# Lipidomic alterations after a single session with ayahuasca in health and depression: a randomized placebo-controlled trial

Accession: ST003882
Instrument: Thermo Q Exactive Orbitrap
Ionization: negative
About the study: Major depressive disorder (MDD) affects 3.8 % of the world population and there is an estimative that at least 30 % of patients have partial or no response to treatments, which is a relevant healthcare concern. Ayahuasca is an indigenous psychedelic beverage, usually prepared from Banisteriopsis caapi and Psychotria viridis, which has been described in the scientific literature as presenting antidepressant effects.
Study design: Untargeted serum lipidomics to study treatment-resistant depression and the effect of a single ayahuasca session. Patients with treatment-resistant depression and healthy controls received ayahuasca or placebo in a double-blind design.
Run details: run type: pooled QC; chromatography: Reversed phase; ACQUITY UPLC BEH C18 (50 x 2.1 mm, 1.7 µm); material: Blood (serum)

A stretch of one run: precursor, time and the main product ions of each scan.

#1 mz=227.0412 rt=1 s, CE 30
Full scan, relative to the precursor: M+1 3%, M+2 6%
59.0138(1.00)
60.0171(0.02)
167.0201(0.04)

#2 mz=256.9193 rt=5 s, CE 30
57.0345(0.01)
59.0138(0.02)
80.9168(0.11)
82.9541(0.89)
84.9512(0.10)
87.0087(0.01)
96.9598(0.01)
154.9476(0.04)
194.9280(0.02)
196.9942(0.03)
236.9375(0.02)
255.1237(0.01)
255.1980(0.05)
255.2329(1.00)

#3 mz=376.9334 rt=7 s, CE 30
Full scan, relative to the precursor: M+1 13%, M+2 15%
59.0138(0.03)
82.9541(0.09)
84.9511(0.01)
96.9600(0.11)
124.9913(1.00)
125.9955(0.03)
126.9872(0.02)
208.9766(0.04)
210.9554(0.02)
217.0026(0.02)
226.9867(0.44)
227.9867(0.08)
244.9977(0.02)
301.0063(0.02)
317.0369(0.13)
318.0383(0.04)

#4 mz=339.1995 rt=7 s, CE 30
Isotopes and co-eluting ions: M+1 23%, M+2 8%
59.0137(0.03)
61.9882(0.01)
75.0809(0.01)
79.9569(0.01)
82.9541(0.14)
84.9512(0.34)
87.0086(0.01)
88.9880(0.12)
96.9596(0.02)
115.0390(0.01)
124.9909(0.03)
183.0117(0.05)
339.1996(1.00)

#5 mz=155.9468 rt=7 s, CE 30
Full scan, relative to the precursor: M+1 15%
59.0138(1.00)
60.0169(0.03)
76.9698(0.02)
82.1179(0.01)
94.9807(0.02)
96.9600(0.07)
111.0820(0.01)
113.0607(0.04)
113.0970(0.02)
155.9465(0.08)

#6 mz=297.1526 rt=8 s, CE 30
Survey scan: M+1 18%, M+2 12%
59.0138(1.00)
61.9883(0.03)
79.9572(0.02)
80.9166(0.02)
82.9541(0.06)
87.0088(0.01)
96.9602(0.07)
124.9913(0.51)
149.0091(0.02)
167.0200(0.01)
183.0123(0.05)
192.0226(0.01)
217.0028(0.01)
234.9210(0.01)
239.0596(0.08)
277.8793(0.04)
278.8764(0.03)
297.1529(0.63)

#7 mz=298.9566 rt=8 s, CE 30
59.0138(1.00)
60.0172(0.02)
82.9542(0.03)
96.9601(0.05)
124.9913(0.33)
149.0093(0.03)
167.0205(0.01)
183.0121(0.01)
239.0595(0.07)
240.0601(0.01)
297.1529(0.14)
297.2432(0.05)
297.2800(0.02)

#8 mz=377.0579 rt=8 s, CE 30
59.0138(0.03)
82.9542(0.07)
96.9600(0.10)
124.9913(1.00)
125.9947(0.02)
126.9871(0.02)
208.9765(0.04)
210.9562(0.02)
217.0032(0.01)
226.9868(0.35)
227.9867(0.07)
228.9848(0.01)
244.9981(0.02)
301.0058(0.01)
317.0367(0.09)
318.0376(0.03)

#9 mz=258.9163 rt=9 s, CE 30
57.0345(0.03)
59.0137(0.05)
72.9930(0.01)
73.0293(0.02)
80.9168(0.03)
82.9541(1.00)
83.0137(0.01)
84.9511(0.75)
87.0088(0.07)
125.0610(0.01)
127.0396(0.01)
141.0554(0.02)
143.0714(0.02)
153.0920(0.01)
154.9474(0.05)
196.9942(0.02)
197.0813(0.01)
252.0000(0.01)
257.2137(0.02)
257.2393(0.03)

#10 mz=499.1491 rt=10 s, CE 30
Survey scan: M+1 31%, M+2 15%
59.0137(0.05)
73.1018(0.01)
88.9877(0.02)
96.9598(0.04)
124.9908(0.01)
132.1394(0.01)
183.0117(0.02)
248.0800(0.02)
253.8407(0.01)
325.1841(1.00)
326.1874(0.22)
327.1894(0.02)
335.9706(0.01)

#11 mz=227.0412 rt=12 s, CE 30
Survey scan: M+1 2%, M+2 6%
59.0138(1.00)
60.0171(0.02)
91.9182(0.01)
167.0204(0.04)

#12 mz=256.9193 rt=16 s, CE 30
59.0137(0.01)
80.9167(0.09)
82.9541(1.00)
84.9511(0.09)
87.0087(0.02)
154.9471(0.09)
155.9472(0.02)
172.9580(0.04)
173.9579(0.01)
174.9548(0.01)
196.9942(0.05)
255.1976(0.04)
255.2328(0.94)

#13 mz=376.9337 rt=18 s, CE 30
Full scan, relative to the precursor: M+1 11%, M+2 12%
59.0138(0.04)
61.9882(0.03)
82.9542(0.13)
84.9511(0.02)
87.0087(0.01)
91.9172(0.01)
96.9600(0.10)
124.9913(1.00)
125.9944(0.01)
126.9872(0.02)
208.9757(0.05)
210.9553(0.02)
226.9867(0.36)
227.9871(0.06)
244.9981(0.02)
274.8809(0.01)
292.8929(0.01)
301.0065(0.01)
304.9641(0.01)
314.8734(0.03)
316.8721(0.01)
317.0373(0.10)
318.0373(0.03)
374.8636(0.01)

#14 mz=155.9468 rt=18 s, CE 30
59.0138(1.00)
60.0170(0.03)
76.9697(0.02)
94.9803(0.03)
95.0502(0.02)
96.9601(0.08)
113.0608(0.03)
113.0970(0.01)
155.9470(0.11)

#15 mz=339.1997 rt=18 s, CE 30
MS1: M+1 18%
59.0137(0.02)
61.9882(0.01)
82.9542(0.12)
84.9512(0.52)
86.9551(0.02)
88.9879(0.05)
94.9254(0.01)
176.9106(0.01)
183.0119(0.07)
239.0821(0.01)
321.9019(0.01)
339.1996(1.00)

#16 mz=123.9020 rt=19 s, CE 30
79.9573(0.02)
96.9600(1.00)
123.9020(0.11)

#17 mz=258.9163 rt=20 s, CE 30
57.0345(0.02)
57.9659(0.01)
59.0137(0.05)
73.0293(0.02)
82.9541(1.00)
84.9512(0.74)
87.0088(0.06)
91.9146(0.02)
91.9196(0.02)
99.0452(0.02)
116.9329(0.02)
118.9419(0.01)
121.1162(0.01)
125.0609(0.02)
127.0398(0.01)
143.0716(0.01)
154.9474(0.05)
172.9558(0.02)
174.9527(0.01)
176.9010(0.01)
195.1768(0.01)
196.9935(0.03)
215.0927(0.01)
257.1400(0.03)
257.2129(0.03)
257.2394(0.03)

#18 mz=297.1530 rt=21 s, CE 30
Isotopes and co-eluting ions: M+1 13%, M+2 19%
59.0138(1.00)
61.9883(0.32)
79.9571(0.02)
82.9541(0.07)
87.0089(0.01)
96.9600(0.03)
124.9913(0.21)
149.0092(0.03)
154.9475(0.03)
167.0200(0.01)
174.9924(0.01)
183.0123(0.04)
215.0049(0.01)
217.0035(0.08)
235.9219(0.02)
239.0591(0.09)
277.8779(0.06)
278.8768(0.02)
297.1529(0.54)

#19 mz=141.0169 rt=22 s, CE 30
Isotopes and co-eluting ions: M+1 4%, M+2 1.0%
59.0138(1.00)
60.0171(0.03)

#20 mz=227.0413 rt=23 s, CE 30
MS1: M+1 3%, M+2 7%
59.0138(1.00)
60.0172(0.02)
167.0199(0.03)

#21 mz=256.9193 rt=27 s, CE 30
59.0136(0.01)
80.9166(0.03)
82.9541(0.68)
84.9512(0.07)
87.0086(0.02)
97.0657(0.02)
154.9472(0.15)
155.9467(0.02)
156.9432(0.02)
172.9578(0.12)
173.9577(0.02)
174.9547(0.02)
194.9409(0.02)
196.9941(0.04)
255.1968(0.04)
255.2329(1.00)

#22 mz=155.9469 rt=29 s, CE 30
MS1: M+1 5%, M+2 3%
59.0138(1.00)
60.0170(0.03)
91.9179(0.01)
94.9805(0.03)
96.9600(0.03)
111.0811(0.01)
113.0609(0.02)
113.0972(0.02)
122.1451(0.01)
133.9625(0.01)
155.9468(0.10)

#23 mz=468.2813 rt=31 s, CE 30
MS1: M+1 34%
59.0138(0.35)
60.0172(0.02)
61.0180(0.01)
61.9883(1.00)
82.9542(0.02)
274.8815(0.10)
292.8917(0.22)
310.9036(0.02)
352.8572(0.02)
370.8198(0.01)
370.8686(0.57)
370.9162(0.02)
389.2553(0.02)
390.2561(0.01)
406.2870(0.04)
407.2819(0.03)
408.2816(0.01)

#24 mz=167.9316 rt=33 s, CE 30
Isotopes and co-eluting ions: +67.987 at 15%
61.9883(0.71)
74.9906(0.02)
76.9700(0.52)
77.9696(0.03)
78.9667(0.02)
82.9541(1.00)
84.9512(0.09)
93.0014(0.02)
94.9806(0.25)
95.9800(0.01)
96.9600(0.02)
123.0814(0.01)
125.0608(0.01)
125.0971(0.22)
132.8678(0.24)
134.8653(0.12)
136.0527(0.02)
139.9988(0.02)
149.0094(0.49)
150.0092(0.07)
150.9888(0.25)
151.0056(0.05)
151.9884(0.02)
152.9680(0.01)
152.9858(0.01)
153.0063(0.05)
166.0511(0.06)
167.9315(0.03)

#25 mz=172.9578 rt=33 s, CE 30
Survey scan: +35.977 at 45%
76.9698(0.03)
154.9472(1.00)
155.9466(0.11)
156.9434(0.02)
171.1389(0.01)
172.9577(0.13)

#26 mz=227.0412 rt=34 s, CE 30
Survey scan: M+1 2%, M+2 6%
59.0138(1.00)
60.0172(0.02)
167.0202(0.04)

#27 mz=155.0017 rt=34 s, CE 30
59.0138(1.00)
60.0170(0.03)
94.9803(0.03)
96.9603(0.01)

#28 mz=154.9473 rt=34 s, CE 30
59.0138(1.00)
60.0170(0.03)
94.9804(0.02)
96.9599(0.01)
154.9472(0.86)

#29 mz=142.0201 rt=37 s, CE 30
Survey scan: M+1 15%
59.0138(1.00)
60.0171(0.03)
82.9539(0.01)

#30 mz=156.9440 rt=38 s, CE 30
59.0138(1.00)
60.0170(0.05)
83.0504(0.02)
96.9595(0.02)
100.9336(0.03)
111.0810(0.02)
113.0607(0.04)
113.0974(0.02)
115.9204(0.04)
154.9472(0.52)
156.9437(0.12)

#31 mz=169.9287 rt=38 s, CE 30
61.9883(1.00)
63.9926(0.01)
71.0501(0.01)
76.9697(0.03)
78.9668(0.01)
82.9541(0.75)
83.0503(0.01)
84.9512(0.76)
89.0243(0.02)
94.9805(0.01)
96.9773(0.01)
97.0655(0.01)
111.0816(0.03)
125.0609(0.01)
125.0971(0.15)
126.1004(0.01)
127.0763(0.03)
127.1127(0.04)
132.8679(0.05)
134.8653(0.09)
136.8626(0.02)
150.0090(0.02)
150.9885(0.06)
151.0061(0.02)
151.9890(0.01)
152.9677(0.01)
152.9856(0.02)
153.0065(0.02)
153.0918(0.05)
167.9318(0.03)
168.0201(0.03)
169.9283(0.03)

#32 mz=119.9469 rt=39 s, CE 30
59.0138(0.16)
61.9883(1.00)
93.0345(0.06)
118.0409(0.02)
119.9470(0.03)

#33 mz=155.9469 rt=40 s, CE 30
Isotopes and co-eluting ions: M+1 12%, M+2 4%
59.0138(1.00)
60.0170(0.03)
76.9698(0.01)
94.9805(0.03)
96.9600(0.02)
96.9759(0.01)
113.0605(0.03)
113.0973(0.02)
155.9467(0.11)

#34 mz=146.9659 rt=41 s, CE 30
61.9883(1.00)

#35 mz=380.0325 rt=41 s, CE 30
59.0137(0.03)
61.9883(1.00)
82.9540(0.03)
84.9509(0.03)
124.9915(0.01)
174.9927(0.01)
217.0033(0.08)
226.9869(0.03)
227.9872(0.03)
228.9835(0.03)
283.2641(0.03)

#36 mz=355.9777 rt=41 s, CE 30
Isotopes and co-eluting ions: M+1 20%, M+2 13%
59.0138(0.05)
61.9883(1.00)
87.0086(0.01)
94.0020(0.01)
207.9037(0.01)
210.1656(0.01)
223.9853(0.01)
232.9240(0.03)
254.9059(0.02)
274.9716(0.03)
275.8807(0.03)
276.8769(0.01)
296.9541(0.02)

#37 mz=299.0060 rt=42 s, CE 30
59.0138(1.00)
60.0172(0.02)
61.9883(0.02)
82.9544(0.03)
87.0086(0.01)
91.9173(0.01)
149.0092(0.03)
154.9473(0.01)
167.0206(0.01)
174.9924(0.07)
217.0027(0.24)
218.0075(0.02)
232.9240(0.03)
239.0597(0.06)
240.0615(0.02)
254.9071(0.01)
297.1530(0.07)
297.2437(0.05)

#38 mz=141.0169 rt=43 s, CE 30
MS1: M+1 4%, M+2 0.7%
59.0138(1.00)
60.0171(0.03)

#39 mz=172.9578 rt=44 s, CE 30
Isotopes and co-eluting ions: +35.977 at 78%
76.9700(0.03)
93.0345(0.04)
154.9472(1.00)
155.9467(0.11)
156.9438(0.02)
171.1392(0.02)
172.9577(0.13)

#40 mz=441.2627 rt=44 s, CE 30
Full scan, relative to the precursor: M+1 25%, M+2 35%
59.0137(0.10)
61.9883(0.04)
79.9047(0.02)
82.9539(0.04)
87.0084(0.03)
92.9280(0.18)
94.9250(0.07)
104.9776(0.02)
124.9913(0.06)
150.8865(0.04)
152.8846(0.02)
187.0064(0.03)
266.8046(0.04)
268.8027(0.02)
274.8807(0.26)
292.8914(0.55)
352.8571(0.05)
370.8195(0.03)
370.8685(1.00)
370.9167(0.04)
